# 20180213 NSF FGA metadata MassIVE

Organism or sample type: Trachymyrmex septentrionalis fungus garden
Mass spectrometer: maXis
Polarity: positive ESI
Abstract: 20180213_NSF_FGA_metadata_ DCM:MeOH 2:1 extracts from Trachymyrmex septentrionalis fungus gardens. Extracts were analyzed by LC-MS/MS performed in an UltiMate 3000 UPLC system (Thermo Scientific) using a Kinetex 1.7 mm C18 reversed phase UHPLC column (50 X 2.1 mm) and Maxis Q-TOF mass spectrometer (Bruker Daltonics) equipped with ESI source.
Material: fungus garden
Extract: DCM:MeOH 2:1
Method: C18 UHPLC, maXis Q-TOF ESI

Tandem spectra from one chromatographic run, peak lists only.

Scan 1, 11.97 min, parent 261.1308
(105.069 14) (156.080 14) (157.067 14) (161.096 13) (178.130 12) (180.111 9) (210.884 12) (216.160 10) (217.123 8) (218.162 12) (246.162 9) (259.213 12) (261.129 100)

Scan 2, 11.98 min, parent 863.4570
(147.115 8) (156.139 9) (164.039 8) (177.168 6) (383.001 6) (445.116 6) (495.150 5) (504.227 7) (575.332 8) (580.362 8) (612.474 8) (698.486 8) (702.484 10) (707.551 5) (721.376 7) (725.176 14) (727.485 100) (728.488 35) (729.488 12) (730.488 10) (747.566 5) (758.014 5) (759.606 8) (762.517 5) (859.578 6) (860.637 5) (860.682 6) (861.541 5) (861.604 5)

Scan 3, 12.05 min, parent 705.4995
(95.086 13) (110.070 11) (129.106 11) (165.130 8) (195.000 7) (196.007 10) (220.140 9) (252.057 8) (252.140 10) (289.165 8) (309.298 12) (310.308 7) (327.012 9) (327.078 43) (343.084 8) (361.028 8) (437.826 7) (439.200 8) (448.230 24) (453.212 56) (453.247 32) (454.217 19) (454.256 11) (455.230 7) (467.234 14) (537.471 10) (560.482 8) (567.443 8) (579.358 66) (580.354 35) (581.354 10) (611.486 8) (635.734 9) (657.440 8) (665.582 7) (705.496 100)

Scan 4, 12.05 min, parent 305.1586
(166.333 7) (303.135 6) (305.157 100)

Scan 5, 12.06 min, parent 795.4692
(140.966 6) (173.127 9) (192.007 5) (195.003 4) (198.976 8) (221.128 5) (378.932 4) (620.381 6) (661.023 5) (727.481 100) (728.407 6) (728.485 26) (729.481 5) (730.487 4) (754.982 5) (792.595 5) (793.433 8) (793.484 6) (793.543 5) (793.580 4)

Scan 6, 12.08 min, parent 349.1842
(126.932 13) (224.999 6) (267.297 8) (346.340 9) (347.159 12) (347.285 11) (349.183 100)

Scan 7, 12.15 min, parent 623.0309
(167.939 6) (274.934 5) (289.943 8) (290.929 11) (311.950 6) (331.954 9) (351.958 7) (371.959 6) (373.956 6) (391.975 7) (393.969 20) (395.966 5) (413.979 9) (415.976 9) (455.990 15) (457.990 9) (475.995 18) (477.990 37) (478.976 8) (540.008 97) (541.006 12) (542.005 4) (558.015 27) (582.463 4) (602.033 5) (623.028 100)

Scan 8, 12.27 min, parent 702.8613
(127.147 10) (158.964 56) (209.050 7) (223.918 6) (226.951 100) (263.037 8) (274.239 8) (292.927 4) (294.938 6) (296.308 8) (321.011 8) (327.074 24) (342.142 7) (362.924 10) (378.189 6) (378.916 6) (389.855 10) (415.339 7) (422.874 7) (453.214 12) (454.223 10) (465.298 4) (499.371 5) (552.677 9) (564.509 8) (565.531 19) (568.940 6) (579.369 7) (700.827 6) (701.028 4)

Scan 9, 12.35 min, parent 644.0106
(129.105 22) (133.092 10) (157.135 15) (160.038 15) (185.127 5) (191.092 14) (218.156 14) (225.049 15) (227.176 16) (243.139 28) (260.829 11) (261.124 8) (301.865 10) (302.201 12) (305.834 9) (337.029 9) (351.696 13) (380.810 12) (393.844 5) (408.766 12) (410.781 8) (418.692 11) (427.331 8) (448.182 6) (500.769 12) (516.745 13) (541.503 10) (596.440 11) (641.059 10) (644.004 100)

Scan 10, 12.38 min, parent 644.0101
(129.077 11) (129.139 9) (143.959 21) (164.971 8) (171.119 9) (190.124 11) (222.212 10) (222.964 10) (251.975 11) (311.291 8) (353.311 7) (374.740 11) (380.876 9) (385.764 9) (386.828 7) (392.698 10) (402.347 10) (402.998 11) (409.662 9) (421.019 10) (436.236 7) (442.223 12) (454.778 7) (469.258 12) (487.221 8) (501.463 7) (514.861 8) (526.771 8) (552.860 10) (576.232 9) (579.594 7) (582.362 9) (582.874 8) (605.839 9) (622.172 9) (644.011 100)

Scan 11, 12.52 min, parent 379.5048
(113.967 22) (115.961 100) (133.970 95) (174.899 20) (181.113 19) (186.900 29) (195.960 23) (212.920 24) (227.973 28) (230.887 69) (232.938 33) (242.885 22) (270.988 23) (276.981 21) (278.841 34) (286.975 26) (291.126 26) (297.972 26) (300.862 23) (309.947 26) (314.855 38) (315.956 21) (317.132 24) (319.981 21) (324.805 21) (326.993 25) (330.991 22) (333.169 22) (340.007 27) (341.935 24) (352.991 24) (373.893 20) (373.970 20)

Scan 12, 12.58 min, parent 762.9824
(230.893 5) (238.920 5) (239.067 5) (268.911 6) (279.944 5) (368.901 5) (393.964 6) (429.750 6) (477.104 5) (496.003 5) (497.996 5) (517.767 5) (529.975 5) (540.007 20) (564.030 6) (602.023 32) (602.217 5) (622.024 5) (655.934 7) (656.959 8) (664.773 7) (675.956 8) (677.877 6) (677.959 100) (678.963 15) (679.320 6) (693.940 5) (695.979 51) (696.961 6) (705.963 9) (717.944 6) (719.938 5) (721.947 80) (722.949 9) (739.954 21) (741.952 10)

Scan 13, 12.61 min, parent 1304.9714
(622.024 8) (683.961 8) (685.958 6) (701.963 100) (702.961 17) (703.960 30) (711.955 39) (713.962 15) (1304.979 21)

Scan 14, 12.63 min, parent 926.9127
(157.890 15) (161.969 17) (226.894 20) (230.884 21) (246.861 100) (248.894 14) (257.912 15) (258.895 22) (260.899 24) (264.872 33) (266.864 17) (282.879 39) (290.911 22) (293.159 16) (295.919 17) (303.100 17) (306.053 16) (323.915 16) (376.896 21) (622.018 22) (644.022 52) (678.954 16) (692.631 14) (705.987 42) (710.713 14) (711.911 21) (711.977 18) (721.948 37) (721.982 28) (739.953 14) (741.083 25) (741.711 20) (780.596 18) (781.706 14) (923.017 26) (924.013 18)

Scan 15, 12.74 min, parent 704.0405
(202.895 9) (284.817 9) (378.861 9) (384.019 12) (464.820 7) (496.566 7) (511.750 9) (518.668 7) (526.953 6) (535.956 7) (581.984 9) (602.019 23) (607.955 11) (622.027 14) (623.039 9) (644.007 100) (644.993 10) (645.048 8) (645.987 8) (646.039 12) (659.974 5) (685.967 8)

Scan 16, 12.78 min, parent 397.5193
(113.963 31) (115.962 100) (117.965 10) (121.955 8) (130.997 8) (131.974 14) (133.970 24) (134.005 8) (144.000 8) (232.929 9) (241.073 9) (243.919 11) (276.965 9) (277.968 16) (277.992 12) (279.837 11) (286.980 12) (291.938 9) (295.980 15) (298.978 15) (307.978 18) (313.225 9) (314.859 14) (315.989 11) (317.797 8) (318.980 18) (328.974 9) (329.956 12) (347.993 11) (373.959 11) (395.976 8)

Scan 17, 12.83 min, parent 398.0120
(113.965 22) (115.960 100) (117.960 10) (122.003 9) (133.970 24) (149.988 8) (175.941 9) (183.055 8) (186.013 11) (201.020 8) (211.149 10) (227.929 9) (229.920 8) (229.986 13) (246.919 8) (250.846 11) (271.919 8) (271.935 10) (272.998 8) (277.964 9) (278.868 8) (287.978 8) (290.925 9) (295.967 10) (298.968 19) (306.018 12) (307.099 8) (307.972 8) (313.944 19) (316.008 8) (316.994 8) (353.955 18) (355.962 12) (373.965 22)

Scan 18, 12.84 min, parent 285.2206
(107.926 26) (153.125 70) (154.942 74) (158.104 54) (169.048 42) (172.872 100) (182.922 56) (187.153 40) (190.874 60) (199.143 72) (200.806 39) (206.865 52) (220.879 61) (224.035 38) (226.028 60) (229.217 66) (238.063 50) (238.865 43) (240.912 56) (243.144 53) (243.173 38) (245.183 48) (254.240 29) (255.889 24) (258.104 49) (277.942 56)

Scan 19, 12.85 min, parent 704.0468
(131.970 13) (291.937 8) (299.059 10) (327.762 8) (334.344 7) (370.787 17) (441.255 14) (464.723 14) (488.858 20) (495.938 9) (549.095 8) (559.640 9) (586.516 5) (602.026 18) (622.023 9) (644.010 100) (644.088 10) (658.016 9) (661.057 6) (698.961 13)

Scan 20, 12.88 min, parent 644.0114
(188.006 11) (213.863 15) (226.912 14) (232.892 11) (290.927 5) (333.954 8) (387.142 5) (404.792 5) (410.840 10) (421.736 16) (434.216 12) (444.742 15) (447.758 26) (468.841 10) (481.984 10) (494.902 15) (500.997 12) (512.661 9) (538.008 10) (562.020 12) (602.031 24) (603.018 13) (619.967 10) (644.003 100)

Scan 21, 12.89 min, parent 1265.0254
(226.953 10) (239.085 9) (251.106 11) (316.207 6) (345.198 12) (448.896 4) (500.909 11) (514.764 6) (525.287 6) (550.846 10) (621.884 7) (622.026 11) (644.014 100) (645.014 33) (646.029 9) (647.100 8) (659.640 11) (697.986 7) (711.897 11) (721.942 6) (731.931 10) (739.991 11) (741.560 4) (794.936 6) (829.848 12) (891.412 11) (923.743 8) (924.482 10) (954.583 11) (1004.453 13) (1070.334 8) (1118.324 9) (1124.269 7) (1141.581 6) (1145.337 8) (1156.840 11)

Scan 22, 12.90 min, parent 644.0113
(170.891 10) (225.985 11) (313.007 9) (344.800 17) (372.802 16) (398.808 11) (415.969 11) (417.959 7) (457.994 8) (467.761 9) (497.098 7) (522.020 12) (538.001 23) (540.015 9) (582.019 9) (602.023 47) (603.025 18) (606.487 7) (623.060 10) (644.013 100)

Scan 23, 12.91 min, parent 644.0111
(176.875 5) (248.891 7) (273.017 5) (329.959 7) (334.944 12) (380.924 7) (422.899 11) (432.182 6) (444.744 4) (448.895 7) (453.757 12) (457.097 12) (460.809 6) (478.993 8) (490.692 9) (493.138 7) (518.009 15) (519.992 12) (533.006 5) (539.991 8) (575.753 6) (580.937 9) (589.811 4) (602.019 40) (602.601 7) (603.023 8) (603.557 10) (644.005 100)

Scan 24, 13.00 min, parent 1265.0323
(397.127 6) (444.850 7) (477.143 11) (491.814 9) (557.647 7) (571.722 6) (604.651 8) (623.030 5) (639.992 7) (644.015 100) (644.103 7) (644.350 5) (644.493 5) (645.008 25) (646.008 6) (740.987 8) (800.238 15) (835.954 7) (868.275 9) (903.948 5) (921.327 7) (948.545 5) (1058.540 4) (1080.452 11) (1142.942 5)

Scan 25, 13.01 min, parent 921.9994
(301.136 18) (320.016 7) (437.739 11) (443.831 4) (450.818 15) (588.900 7) (589.084 12) (622.011 13) (644.009 12) (648.585 4) (660.041 7) (677.996 10) (695.938 12) (696.972 6) (697.771 7) (704.488 7) (731.944 9) (749.965 7) (779.223 9) (785.993 10) (822.816 5) (829.845 19) (922.003 100)

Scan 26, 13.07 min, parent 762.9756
(223.066 9) (249.894 17) (311.949 10) (354.018 10) (375.967 10) (413.964 10) (477.966 10) (520.004 13) (522.007 10) (526.905 9) (539.993 11) (541.031 15) (556.235 11) (582.044 12) (593.916 9) (602.016 48) (603.021 14) (609.904 9) (617.983 9) (622.025 14) (636.724 10) (657.968 18) (675.980 12) (676.973 23) (677.963 100) (678.953 13) (679.971 10) (695.965 30) (713.978 12) (719.867 11) (721.949 74) (722.396 8) (722.946 15) (739.962 44) (740.969 11) (748.022 13)

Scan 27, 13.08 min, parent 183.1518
(96.939 19) (97.970 100) (98.969 29) (113.963 20) (116.971 15) (118.944 13) (118.969 13) (126.969 14) (127.966 19) (128.938 9) (130.863 5) (131.976 14) (143.998 10) (153.131 10) (168.902 14)

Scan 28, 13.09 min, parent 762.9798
(172.034 12) (238.894 8) (305.252 9) (405.895 8) (415.981 13) (417.903 9) (435.985 9) (455.989 18) (539.982 9) (540.014 16) (546.937 11) (555.923 9) (571.920 11) (582.013 8) (602.037 33) (603.015 8) (603.083 8) (609.936 15) (622.005 8) (642.638 8) (649.888 8) (653.930 8) (676.016 11) (677.016 9) (677.965 100) (678.962 21) (692.958 11) (693.991 8) (695.957 28) (705.973 22) (720.941 18) (721.955 66) (722.956 30) (737.939 12) (739.963 24) (740.967 24)

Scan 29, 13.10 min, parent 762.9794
(131.013 12) (141.034 13) (270.921 12) (371.971 13) (395.988 11) (433.765 16) (437.983 12) (455.924 11) (455.988 13) (467.901 12) (490.795 14) (501.998 13) (502.035 11) (518.006 16) (519.998 26) (525.322 16) (540.009 25) (540.999 16) (544.012 16) (559.004 12) (602.018 84) (622.025 18) (655.954 12) (675.986 18) (676.987 13) (677.969 71) (678.962 29) (695.977 33) (696.969 10) (713.965 12) (719.006 13) (719.945 12) (721.951 100) (722.945 11) (730.947 12) (739.965 61)

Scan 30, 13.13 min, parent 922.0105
(284.802 8) (286.883 8) (292.907 11) (301.139 13) (318.993 11) (462.370 13) (494.854 8) (520.746 6) (537.848 10) (622.026 14) (622.139 8) (644.002 11) (675.922 14) (677.959 8) (691.901 6) (711.947 8) (712.899 10) (714.920 8) (727.939 6) (728.711 5) (729.911 9) (736.564 9) (739.983 9) (754.096 9) (798.569 6) (824.309 10) (922.004 100)

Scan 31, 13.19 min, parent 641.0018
(299.794 12) (331.217 19) (342.176 21) (434.889 30) (501.991 17) (512.819 13) (517.979 20) (580.022 13) (599.958 18) (602.015 100) (603.010 30) (604.031 9) (604.269 13) (619.987 30) (622.032 28) (641.004 39)

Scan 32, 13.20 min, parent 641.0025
(267.963 47) (288.918 29) (330.987 33) (365.734 29) (439.093 36) (456.729 12) (457.127 14) (458.097 24) (475.984 20) (479.984 21) (488.869 31) (503.696 31) (517.995 31) (526.894 39) (538.014 33) (574.029 20) (586.933 25) (602.018 100) (602.207 28) (603.057 36) (636.705 16) (638.946 29) (641.006 46)

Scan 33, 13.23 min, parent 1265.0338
(347.264 5) (504.419 5) (519.062 9) (577.900 5) (604.712 5) (644.011 100) (645.018 10) (646.038 6) (694.696 6) (820.432 4) (878.770 4) (981.867 13) (1050.238 10) (1123.747 4) (1159.700 6) (1185.558 10) (1221.483 7)

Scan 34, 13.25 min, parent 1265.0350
(233.080 7) (322.898 8) (336.821 6) (421.454 15) (456.857 8) (552.952 5) (587.116 7) (595.702 6) (604.491 9) (644.012 100) (644.982 9) (645.025 16) (749.237 7) (755.667 7) (852.659 8) (875.653 8) (916.463 9) (944.270 9) (1010.846 5) (1180.604 6)

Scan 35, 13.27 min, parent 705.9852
(147.984 9) (175.033 14) (177.048 16) (231.059 11) (243.884 10) (247.094 11) (307.200 18) (346.855 11) (393.971 10) (434.800 14) (437.652 7) (441.030 8) (467.750 9) (498.658 12) (498.964 10) (508.706 8) (512.025 11) (522.923 11) (535.944 13) (538.013 15) (559.646 10) (582.009 15) (601.690 8) (602.022 43) (603.082 13) (619.945 12) (622.014 43) (637.971 11) (644.005 100) (645.018 24) (665.979 15) (677.973 9) (679.994 14) (685.969 7) (688.604 12) (705.983 94)

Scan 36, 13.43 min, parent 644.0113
(160.008 6) (254.151 3) (327.969 4) (328.761 5) (371.962 9) (394.992 10) (413.976 6) (438.965 4) (443.037 7) (444.750 4) (456.102 3) (466.753 7) (482.733 7) (535.657 6) (540.013 7) (542.069 5) (555.943 11) (558.017 6) (582.022 7) (602.028 38) (604.024 7) (619.973 7) (622.022 3) (640.964 6) (644.011 100)

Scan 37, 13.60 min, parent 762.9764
(279.013 9) (286.855 13) (344.886 17) (403.792 12) (424.887 15) (433.889 10) (455.983 8) (478.970 10) (503.005 10) (540.031 18) (555.739 9) (586.704 12) (602.024 15) (602.963 9) (613.939 11) (622.023 25) (629.944 12) (635.592 12) (635.955 8) (637.993 9) (641.062 8) (652.905 13) (657.905 7) (675.983 10) (677.961 57) (678.986 9) (693.813 7) (694.002 16) (695.972 39) (701.946 11) (705.965 9) (721.663 16) (721.953 100) (722.973 8) (739.956 19) (740.990 9)

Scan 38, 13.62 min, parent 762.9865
(274.929 11) (351.960 10) (363.881 16) (413.976 10) (437.972 12) (458.031 9) (502.016 13) (518.111 13) (533.931 10) (539.997 11) (542.005 10) (547.901 10) (555.934 10) (564.871 11) (589.970 11) (599.726 10) (602.033 64) (603.019 21) (604.767 11) (611.852 14) (619.017 11) (622.030 22) (639.975 12) (645.110 12) (676.969 11) (677.908 20) (677.971 100) (693.964 21) (695.971 50) (696.143 10) (696.984 20) (701.942 10) (705.970 17) (721.855 11) (721.951 91) (739.969 23)

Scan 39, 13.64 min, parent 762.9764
(140.068 16) (270.931 11) (289.907 12) (327.864 14) (351.955 13) (400.966 12) (417.811 10) (454.051 14) (455.990 16) (456.095 15) (477.993 13) (500.978 16) (510.884 10) (529.950 18) (540.013 30) (570.272 14) (571.931 11) (584.040 11) (602.024 29) (622.038 29) (636.934 10) (658.147 14) (675.959 16) (677.972 100) (678.952 19) (690.946 11) (693.975 22) (695.911 15) (695.973 71) (696.996 18) (701.949 16) (702.922 15) (721.944 63) (722.026 13) (739.969 25) (740.191 13)

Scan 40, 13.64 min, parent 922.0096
(175.036 12) (282.979 7) (301.155 8) (320.014 7) (532.765 9) (555.289 4) (585.493 15) (620.681 4) (620.914 11) (644.015 22) (659.971 6) (712.917 5) (730.576 6) (770.788 8) (922.010 100)
